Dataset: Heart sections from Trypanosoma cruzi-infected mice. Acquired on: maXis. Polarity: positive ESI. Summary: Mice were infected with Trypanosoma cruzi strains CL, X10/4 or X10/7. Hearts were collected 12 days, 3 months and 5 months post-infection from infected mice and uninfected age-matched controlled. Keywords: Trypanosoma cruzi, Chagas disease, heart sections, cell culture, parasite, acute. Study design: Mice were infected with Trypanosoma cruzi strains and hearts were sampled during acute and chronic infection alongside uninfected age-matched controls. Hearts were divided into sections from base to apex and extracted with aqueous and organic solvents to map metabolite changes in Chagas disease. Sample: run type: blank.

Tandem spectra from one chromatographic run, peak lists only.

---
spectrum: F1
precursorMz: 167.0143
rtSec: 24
peak_list:
  79.057: 12.0
  83.063: 7.0
  84.962: 100.0
  85.966: 16.7
  91.058: 10.5
  101.944: 7.2
  102.949: 5.7
  102.977: 11.2
  107.052: 7.0
  120.983: 19.0
  125.988: 3.6
  138.990: 6.8
  142.004: 6.5

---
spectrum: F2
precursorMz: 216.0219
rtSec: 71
peak_list:
  80.024: 22.8
  84.962: 100.0
  85.961: 17.3
  96.950: 15.1
  100.991: 15.1
  102.971: 39.7
  119.005: 5.5
  131.001: 17.8
  134.905: 16.0
  143.017: 13.7
  165.009: 15.1
  174.990: 11.0
  187.026: 13.2
  188.927: 14.6
  188.957: 16.4

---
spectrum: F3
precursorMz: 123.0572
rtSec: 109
peak_list:
  78.037: 6.7
  80.053: 40.8
  96.045: 15.1
  105.045: 2.2
  106.029: 1.4
  107.033: 1.2
  123.057: 100.0

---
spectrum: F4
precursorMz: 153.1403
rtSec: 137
peak_list:
  119.041: 4.4
  124.083: 3.1
  125.107: 6.2
  128.987: 5.6
  147.001: 16.8
  153.139: 100.0

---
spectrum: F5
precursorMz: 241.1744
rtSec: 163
peak_list:
  77.008: 8.5
  111.039: 11.1
  113.019: 35.5
  129.048: 100.0
  131.028: 9.8
  135.118: 9.8
  136.931: 8.8
  145.039: 4.6
  160.050: 11.7
  172.111: 11.1
  177.986: 12.1
  181.080: 11.4
  188.980: 7.5
  207.137: 16.0
  215.046: 12.7
  222.986: 7.2
  223.166: 9.8

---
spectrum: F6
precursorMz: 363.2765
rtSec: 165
peak_list:
  75.028: 6.3
  116.955: 8.1
  137.012: 24.1
  149.014: 8.3
  153.008: 15.3
  153.043: 5.7
  154.008: 6.8
  155.020: 34.3
  156.998: 12.0
  166.949: 7.5
  171.014: 100.0
  172.020: 6.6
  173.021: 6.8
  186.938: 5.9
  232.056: 5.9
  251.146: 7.2
  272.988: 5.9
  291.900: 7.0

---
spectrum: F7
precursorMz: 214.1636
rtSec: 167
peak_list:
  75.029: 9.5
  77.008: 37.0
  77.043: 22.7
  79.023: 100.0
  81.021: 8.6
  81.069: 3.7
  94.035: 8.1
  95.019: 6.0
  97.035: 6.5
  111.049: 7.9
  113.031: 11.1
  117.074: 24.3
  135.092: 7.6
  154.964: 3.2
  167.972: 6.0
  171.946: 3.7
  173.139: 6.0
  204.970: 5.8

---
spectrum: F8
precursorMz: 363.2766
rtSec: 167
peak_list:
  123.055: 5.8
  127.967: 6.3
  129.023: 7.4
  137.008: 22.6
  138.016: 6.1
  138.993: 12.1
  139.029: 17.2
  143.014: 5.8
  153.007: 10.2
  155.021: 46.3
  157.001: 16.9
  171.017: 100.0
  173.005: 12.1
  174.001: 6.9
  179.025: 6.3
  184.912: 7.1
  251.154: 6.6
  300.802: 6.0

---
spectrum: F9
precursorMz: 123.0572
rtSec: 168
peak_list:
  78.036: 23.3
  80.051: 76.9
  96.046: 31.7
  106.032: 10.1
  123.057: 100.0

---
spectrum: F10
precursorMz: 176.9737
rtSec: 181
peak_list:
  81.068: 15.1
  86.005: 22.3
  91.056: 9.6
  91.092: 11.0
  94.904: 11.3
  95.011: 100.0
  107.013: 16.8
  119.050: 29.2
  129.919: 10.0
  132.981: 12.0
  150.973: 11.3
  151.072: 4.1
  158.932: 10.0
  166.948: 7.2
  169.037: 7.9
  173.947: 10.0
  176.971: 11.7

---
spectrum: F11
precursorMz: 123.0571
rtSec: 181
peak_list:
  78.036: 5.1
  80.051: 100.0
  96.045: 21.4
  98.944: 2.7
  106.031: 4.0
  108.080: 2.3
  108.961: 2.5
  116.972: 3.0
  117.960: 2.0
  123.058: 91.2

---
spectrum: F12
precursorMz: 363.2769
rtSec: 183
peak_list:
  75.026: 4.1
  79.028: 4.5
  93.038: 8.5
  130.969: 3.7
  137.011: 13.5
  138.988: 4.6
  139.027: 4.9
  153.005: 36.5
  155.020: 27.6
  156.020: 4.3
  157.000: 14.7
  171.016: 100.0
  172.018: 9.3
  172.996: 9.7
  173.014: 12.0
  175.012: 4.0
  221.085: 3.4
  345.265: 3.6

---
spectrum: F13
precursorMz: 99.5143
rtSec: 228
peak_list:
  74.939: 68.4
  88.007: 46.0
  90.950: 47.4
  92.949: 31.6
  97.009: 100.0
  98.007: 48.7

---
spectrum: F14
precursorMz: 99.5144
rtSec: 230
peak_list:
  75.948: 13.1
  88.008: 13.9
  91.926: 5.6
  92.949: 13.1
  97.011: 100.0
  98.010: 13.1

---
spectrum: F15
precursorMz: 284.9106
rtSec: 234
peak_list:
  74.939: 42.4
  85.946: 15.3
  90.952: 18.2
  92.948: 76.7
  108.958: 40.7
  116.972: 57.2
  128.973: 16.5
  133.972: 42.8
  167.054: 26.3
  183.064: 16.1
  208.885: 25.0
  210.884: 29.7
  214.900: 21.2
  228.898: 100.0
  230.880: 25.9
  233.905: 48.7
  236.882: 42.4
  239.883: 15.7

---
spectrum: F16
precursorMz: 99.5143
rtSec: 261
peak_list:
  74.939: 25.3
  76.498: 21.6
  88.508: 19.5
  97.013: 100.0
  98.009: 23.2

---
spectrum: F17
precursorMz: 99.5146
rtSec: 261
peak_list:
  74.945: 27.1
  76.934: 12.2
  92.950: 34.0
  97.011: 100.0

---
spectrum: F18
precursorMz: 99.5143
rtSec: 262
peak_list:
  74.940: 75.0
  83.939: 31.7
  84.949: 25.0
  87.910: 48.1
  92.942: 26.0
  97.011: 100.0

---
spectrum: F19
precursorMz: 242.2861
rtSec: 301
peak_list:
  82.053: 10.2
  92.899: 12.0
  93.960: 7.7
  116.015: 14.6
  129.050: 10.9
  129.071: 6.9
  131.035: 13.9
  143.060: 8.8
  145.049: 6.6
  161.077: 10.6
  178.994: 12.0
  242.288: 100.0

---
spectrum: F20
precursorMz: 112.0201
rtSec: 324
peak_list:
  88.006: 35.4
  92.947: 6.3
  97.012: 100.0
  97.080: 4.7
  98.010: 57.9
  100.012: 17.5
  101.951: 7.9
  102.960: 14.9
  106.016: 81.4
  107.013: 35.9

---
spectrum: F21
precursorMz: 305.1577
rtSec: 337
peak_list:
  124.046: 18.1
  175.000: 7.4
  179.989: 12.7
  250.049: 9.3
  252.895: 12.7
  271.892: 11.3
  303.290: 14.7
  305.156: 100.0

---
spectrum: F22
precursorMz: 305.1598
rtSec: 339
peak_list:
  91.966: 7.9
  119.066: 11.0
  163.075: 16.6
  166.132: 13.5
  170.874: 12.4
  176.882: 9.0
  210.117: 7.2
  211.901: 10.7
  236.917: 7.2
  282.893: 11.0
  302.314: 4.8
  303.147: 21.0
  305.162: 100.0

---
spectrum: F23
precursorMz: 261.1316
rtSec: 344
peak_list:
  74.938: 9.8
  86.073: 11.8
  93.058: 22.5
  95.050: 16.2
  147.102: 25.0
  179.802: 6.9
  201.132: 15.7
  203.886: 14.7
  216.226: 5.4
  230.899: 11.3
  233.899: 17.7
  242.198: 11.8
  261.131: 100.0

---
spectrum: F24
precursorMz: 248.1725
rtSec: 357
peak_list:
  83.067: 5.2
  98.063: 4.6
  98.085: 4.6
  101.961: 3.8
  107.066: 15.9
  111.929: 3.6
  117.061: 3.5
  124.088: 100.0
  148.093: 14.4
  165.086: 5.0
  165.109: 4.4

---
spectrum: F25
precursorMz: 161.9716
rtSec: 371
peak_list:
  76.954: 8.3
  91.965: 8.3
  92.947: 15.2
  93.937: 8.6
  93.959: 9.5
  96.941: 9.8
  97.953: 11.8
  102.957: 22.1
  116.973: 100.0
  117.948: 8.6
  119.956: 10.1
  126.967: 14.1
  133.980: 8.6
  137.969: 9.5
  138.957: 7.8
  142.959: 12.1
  148.960: 8.6
  155.979: 7.2

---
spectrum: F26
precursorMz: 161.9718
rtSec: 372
peak_list:
  75.928: 7.3
  76.960: 9.3
  84.957: 6.0
  91.943: 9.0
  91.965: 7.3
  96.046: 11.3
  96.943: 9.5
  102.957: 6.5
  115.969: 6.5
  116.975: 100.0
  117.981: 25.4
  120.946: 7.0
  133.976: 8.5
  138.938: 8.5
  142.950: 8.8
  142.967: 8.3
  156.964: 11.3
  160.107: 11.3

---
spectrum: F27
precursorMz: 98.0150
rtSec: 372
peak_list:
  75.002: 21.0
  84.005: 100.0
  84.051: 7.7
  84.088: 26.6
  84.947: 25.2
  89.964: 30.8
  92.950: 24.5
  93.010: 67.8
  93.949: 19.6

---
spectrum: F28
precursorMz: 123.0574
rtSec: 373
peak_list:
  78.038: 14.3
  80.052: 87.4
  80.931: 13.9
  83.060: 7.1
  89.954: 11.2
  93.961: 5.7
  96.048: 37.3
  98.950: 5.1
  101.951: 4.1
  105.048: 5.1
  106.896: 5.5
  111.030: 9.8
  116.974: 5.9
  117.953: 5.9
  118.979: 3.3
  119.963: 12.0
  120.970: 7.7
  123.058: 100.0

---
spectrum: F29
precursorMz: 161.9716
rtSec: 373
peak_list:
  75.948: 19.1
  92.947: 19.3
  96.943: 21.2
  97.009: 9.7
  107.015: 7.8
  114.951: 6.8
  115.946: 9.1
  116.972: 100.0
  117.983: 26.9
  118.969: 11.0
  120.958: 8.6
  126.970: 13.8
  127.980: 7.0
  133.975: 14.1
  137.971: 7.8
  142.967: 7.6
  153.961: 7.3
  156.972: 9.1

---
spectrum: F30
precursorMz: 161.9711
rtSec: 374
peak_list:
  75.950: 8.6
  78.948: 9.2
  80.053: 16.3
  92.948: 9.8
  93.960: 9.8
  94.943: 11.2
  96.944: 8.9
  101.948: 9.8
  102.957: 22.2
  114.952: 10.4
  115.968: 10.7
  116.973: 100.0
  117.961: 9.8
  118.967: 9.5
  119.960: 32.8
  127.975: 9.8
  138.954: 15.1
  144.984: 11.5

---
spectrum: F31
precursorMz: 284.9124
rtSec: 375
peak_list:
  74.941: 49.5
  92.950: 94.7
  93.947: 26.4
  108.959: 32.2
  110.961: 36.1
  115.966: 26.9
  116.976: 36.5
  133.976: 38.5
  192.875: 27.9
  210.895: 34.1
  226.898: 67.3
  228.897: 100.0
  229.892: 52.4
  230.865: 26.9
  230.893: 44.2
  233.896: 32.7
  238.880: 26.0
  246.911: 39.9

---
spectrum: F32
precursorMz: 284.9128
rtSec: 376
peak_list:
  74.939: 30.3
  92.950: 70.6
  108.959: 36.1
  115.967: 100.0
  128.973: 18.3
  210.888: 49.4
  222.893: 21.2
  228.895: 80.9
  229.901: 34.0
  230.889: 49.8
  233.903: 42.3
  234.894: 23.7
  236.888: 41.9
  238.882: 37.4
  246.904: 47.7
  251.915: 27.0
  256.881: 20.8
  261.894: 21.2

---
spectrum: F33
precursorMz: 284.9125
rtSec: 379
peak_list:
  90.949: 75.5
  110.964: 15.6
  115.968: 18.1
  116.972: 39.9
  133.974: 33.4
  208.883: 32.6
  210.885: 44.5
  214.886: 17.5
  226.895: 34.5
  227.898: 14.0
  228.896: 100.0
  229.892: 17.2
  233.902: 21.0
  236.892: 20.8
  246.906: 22.1
  247.906: 15.1
  250.901: 15.1
  261.896: 21.8

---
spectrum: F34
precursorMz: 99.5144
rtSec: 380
peak_list:
  87.005: 57.4
  88.003: 55.8
  89.003: 42.6
  89.962: 16.4
  90.949: 16.9
  94.010: 25.1
  96.011: 22.9
  97.011: 100.0
  98.012: 19.1

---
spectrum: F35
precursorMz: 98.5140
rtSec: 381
peak_list:
  84.004: 55.3
  84.951: 16.7
  86.009: 36.0
  87.006: 78.2
  87.040: 25.4
  90.949: 86.3
  92.951: 18.8
  93.009: 20.3
  95.014: 17.3
  96.011: 100.0
  96.063: 11.7
  97.011: 31.5

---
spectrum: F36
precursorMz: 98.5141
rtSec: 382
peak_list:
  74.939: 8.1
  74.996: 10.8
  84.004: 21.3
  86.077: 5.4
  87.006: 100.0
  89.941: 9.0
  90.950: 82.0
  93.030: 3.3
  95.011: 8.4
  96.009: 19.8
  97.012: 45.5

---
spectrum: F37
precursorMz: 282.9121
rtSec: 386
peak_list:
  90.950: 96.7
  108.960: 60.6
  123.949: 14.7
  190.878: 51.0
  192.890: 26.3
  206.872: 16.7
  208.887: 64.0
  209.893: 23.0
  210.901: 27.3
  224.904: 17.7
  226.896: 100.0
  227.897: 19.3
  228.890: 32.3
  231.903: 15.3
  236.878: 29.7
  237.883: 15.7
  254.889: 15.7
  259.899: 20.7

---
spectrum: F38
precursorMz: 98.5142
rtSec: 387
peak_list:
  74.998: 14.2
  84.004: 16.3
  87.006: 23.7
  89.953: 11.2
  90.949: 40.3
  91.950: 8.5
  92.994: 9.5
  93.010: 12.5
  93.123: 3.7
  95.948: 6.1
  96.012: 100.0
  97.012: 9.2

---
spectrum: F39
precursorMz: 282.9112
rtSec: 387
peak_list:
  90.951: 29.1
  92.951: 12.7
  100.946: 32.7
  108.960: 25.1
  113.967: 21.3
  132.970: 10.9
  190.870: 12.4
  200.870: 19.3
  208.887: 37.3
  209.886: 25.6
  225.901: 15.6
  226.897: 100.0
  227.895: 20.4
  231.901: 39.6
  236.882: 26.0
  249.910: 11.3
  256.884: 9.1
  259.897: 16.7

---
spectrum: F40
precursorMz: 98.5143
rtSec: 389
peak_list:
  84.006: 12.2
  87.007: 38.7
  89.003: 12.8
  90.949: 53.8
  93.010: 11.0
  96.011: 100.0
  97.012: 14.5

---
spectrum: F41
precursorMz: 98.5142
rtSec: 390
peak_list:
  75.000: 13.6
  84.006: 30.7
  86.004: 12.9
  87.005: 97.7
  90.951: 98.5
  93.011: 54.9
  96.010: 100.0
  97.013: 49.2

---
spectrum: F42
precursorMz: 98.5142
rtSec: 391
peak_list:
  84.006: 19.0
  85.002: 15.8
  86.983: 5.8
  87.007: 100.0
  89.943: 6.8
  90.950: 17.7
  93.005: 14.5
  95.015: 19.4
  96.011: 94.5
  97.012: 18.1

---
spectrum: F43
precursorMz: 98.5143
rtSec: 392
peak_list:
  74.957: 4.1
  84.005: 18.8
  86.009: 6.9
  87.006: 18.8
  90.949: 21.0
  90.966: 6.7
  93.009: 5.1
  96.012: 100.0

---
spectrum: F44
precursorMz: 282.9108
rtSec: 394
peak_list:
  90.950: 100.0
  100.947: 46.8
  108.957: 51.2
  113.969: 18.4
  131.978: 32.8
  190.877: 37.3
  200.871: 36.3
  204.071: 19.9
  208.885: 87.1
  213.901: 25.4
  218.870: 46.8
  226.897: 64.7
  227.900: 24.9
  231.903: 56.7
  236.878: 67.2
  237.878: 21.9
  241.884: 20.4
  249.910: 38.8

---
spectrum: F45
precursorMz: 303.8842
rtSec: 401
peak_list:
  90.950: 45.8
  108.960: 40.5
  180.888: 44.6
  182.925: 26.1
  188.865: 12.1
  189.878: 17.5
  190.875: 41.7
  192.913: 12.7
  195.881: 14.6
  209.880: 16.9
  211.891: 13.1
  213.885: 15.0
  214.903: 22.9
  215.901: 53.8
  224.899: 13.1
  226.895: 100.0
  276.881: 13.1
  280.864: 15.9

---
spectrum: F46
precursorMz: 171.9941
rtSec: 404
peak_list:
  89.942: 13.2
  90.907: 17.8
  90.948: 15.8
  95.977: 16.5
  96.943: 16.5
  102.949: 17.2
  106.967: 10.6
  107.954: 67.0
  108.958: 33.3
  113.965: 12.5
  123.051: 14.9
  125.963: 63.0
  128.969: 14.2
  131.960: 11.6
  131.978: 11.6
  140.955: 10.9
  145.971: 19.5
  148.981: 100.0

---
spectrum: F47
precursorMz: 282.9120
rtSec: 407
peak_list:
  90.949: 79.0
  108.961: 17.9
  113.963: 20.6
  131.974: 22.2
  186.939: 26.9
  189.878: 14.0
  190.873: 17.9
  196.882: 22.6
  200.873: 53.3
  202.049: 15.6
  203.890: 16.3
  206.890: 14.0
  208.883: 56.8
  210.902: 14.0
  226.893: 100.0
  231.906: 30.3
  241.881: 15.6
  253.878: 21.0

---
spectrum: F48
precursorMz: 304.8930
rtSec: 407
peak_list:
  88.954: 14.8
  90.950: 54.4
  108.958: 16.7
  118.947: 27.4
  136.956: 16.7
  163.887: 30.0
  177.867: 34.2
  180.891: 95.1
  189.875: 28.1
  190.879: 27.4
  197.897: 32.7
  198.901: 43.3
  208.885: 50.9
  213.887: 79.4
  226.895: 100.0
  227.894: 20.5
  231.895: 20.5
  253.884: 39.9

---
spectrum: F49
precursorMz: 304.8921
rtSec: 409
peak_list:
  90.949: 28.0
  163.892: 25.3
  164.892: 19.9
  177.866: 46.4
  179.882: 53.3
  180.889: 39.1
  181.892: 24.5
  190.871: 21.5
  195.876: 20.3
  197.890: 28.7
  198.903: 35.3
  208.889: 44.8
  213.888: 85.8
  215.907: 44.8
  226.895: 100.0
  253.881: 34.5
  280.867: 21.1
  281.874: 20.7

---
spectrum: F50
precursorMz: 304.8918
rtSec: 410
peak_list:
  84.960: 21.8
  90.949: 34.9
  111.870: 47.2
  163.887: 25.5
  179.879: 23.6
  180.889: 29.4
  181.889: 18.6
  190.888: 27.3
  195.879: 25.5
  198.902: 29.4
  213.887: 100.0
  215.909: 30.4
  216.912: 20.7
  223.867: 21.5
  226.895: 86.3
  231.892: 42.3
  235.867: 22.0
  253.883: 40.4

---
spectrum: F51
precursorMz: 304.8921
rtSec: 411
peak_list:
  84.962: 30.1
  90.951: 37.4
  111.871: 39.5
  163.884: 26.6
  177.867: 38.1
  179.882: 21.4
  180.889: 97.2
  181.898: 36.7
  189.879: 34.6
  195.874: 61.9
  196.885: 46.7
  197.890: 43.9
  198.901: 41.2
  208.885: 49.1
  213.884: 67.1
  215.901: 100.0
  226.892: 87.5
  253.883: 41.5

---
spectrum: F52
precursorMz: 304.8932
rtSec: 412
peak_list:
  111.867: 18.5
  163.885: 20.2
  173.873: 13.8
  179.885: 13.5
  180.891: 41.6
  195.876: 28.6
  197.891: 34.0
  198.903: 21.2
  208.882: 23.4
  213.885: 59.9
  213.910: 15.3
  215.903: 40.6
  226.895: 100.0
  227.893: 13.3
  231.899: 36.5
  235.879: 23.9
  253.881: 44.6
  280.865: 13.8

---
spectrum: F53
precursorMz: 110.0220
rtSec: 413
peak_list:
  78.000: 3.0
  84.004: 9.7
  85.008: 2.1
  87.007: 71.1
  88.008: 3.6
  90.948: 11.0
  96.012: 100.0
  98.016: 3.5
  99.950: 16.9
  105.016: 9.8

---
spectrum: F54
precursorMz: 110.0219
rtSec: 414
peak_list:
  78.002: 2.9
  86.009: 9.2
  87.006: 68.4
  88.007: 4.5
  88.954: 3.7
  90.949: 15.5
  95.014: 6.7
  96.011: 100.0
  99.950: 10.2
  105.017: 13.6

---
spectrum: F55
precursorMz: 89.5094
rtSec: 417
peak_list:
  84.007: 11.2
  87.006: 100.0
  88.007: 15.5

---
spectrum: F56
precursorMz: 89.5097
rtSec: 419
peak_list:
  75.000: 30.8
  84.005: 32.7
  86.009: 30.8
  87.007: 100.0

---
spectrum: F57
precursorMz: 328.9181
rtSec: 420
peak_list:
  136.954: 7.9
  164.894: 6.8
  166.950: 7.0
  180.890: 19.6
  190.877: 9.9
  196.905: 6.7
  198.901: 44.1
  199.903: 7.9
  201.867: 8.3
  208.883: 28.6
  214.897: 15.7
  215.903: 22.5
  224.900: 13.0
  225.897: 7.6
  226.895: 100.0
  246.861: 8.2
  254.890: 7.0
  282.884: 12.6
